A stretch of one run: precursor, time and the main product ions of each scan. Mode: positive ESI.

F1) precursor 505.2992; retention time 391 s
mz_array = np.array([70.0644, 136.0761, 229.1545])
intensity_array = np.array([34, 21, 100])

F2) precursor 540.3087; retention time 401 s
mz_array = np.array([70.0646, 86.0966, 126.0553, 155.1190, 183.1129, 200.1394, 215.1391, 228.1346, 316.1865, 426.7440])
intensity_array = np.array([35, 23, 4, 10, 7, 45, 100, 29, 7, 8])

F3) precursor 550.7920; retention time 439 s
mz_array = np.array([70.0645, 136.0764, 183.1490, 213.0865, 230.1139, 235.1443, 245.1289, 337.2229, 419.7271, 550.7906])
intensity_array = np.array([49, 22, 17, 10, 100, 12, 9, 14, 5, 9])

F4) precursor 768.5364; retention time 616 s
mz_array = np.array([146.1653, 376.2592, 393.2855, 398.2411])
intensity_array = np.array([13, 100, 36, 31])

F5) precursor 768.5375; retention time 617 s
mz_array = np.array([146.1652, 376.2593, 393.2855, 398.2410])
intensity_array = np.array([14, 100, 33, 35])

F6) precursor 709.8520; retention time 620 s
mz_array = np.array([72.0805, 146.1653, 311.2585, 637.2730])
intensity_array = np.array([3, 100, 47, 10])

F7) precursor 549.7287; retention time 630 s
mz_array = np.array([72.0807, 146.1651, 376.2593, 448.8377])
intensity_array = np.array([5, 68, 100, 14])

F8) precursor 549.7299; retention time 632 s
mz_array = np.array([72.0803, 146.1653, 376.2599, 448.8374])
intensity_array = np.array([4, 63, 100, 13])

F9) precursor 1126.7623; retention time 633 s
mz_array = np.array([376.2597, 377.2632, 394.2707, 751.5111])
intensity_array = np.array([100, 22, 3, 21])

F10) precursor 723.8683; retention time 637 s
mz_array = np.array([72.0803, 146.1656, 325.2746, 651.2903])
intensity_array = np.array([4, 100, 42, 10])

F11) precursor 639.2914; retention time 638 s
mz_array = np.array([95.0852, 98.9842, 155.0106, 229.0488, 247.0581, 311.2584, 313.2742, 621.2800, 639.2875])
intensity_array = np.array([4, 8, 27, 5, 6, 25, 100, 4, 3])

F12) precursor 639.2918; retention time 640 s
mz_array = np.array([95.0857, 98.9842, 155.0104, 173.0208, 234.9775, 247.0586, 311.2577, 313.2737, 621.2770, 639.2907])
intensity_array = np.array([4, 10, 27, 3, 4, 7, 20, 100, 5, 4])

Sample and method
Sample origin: Halomonas
Acquired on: impact II
Sample: strain: Cn-5-12; medium: agar; extract: Wet
Title: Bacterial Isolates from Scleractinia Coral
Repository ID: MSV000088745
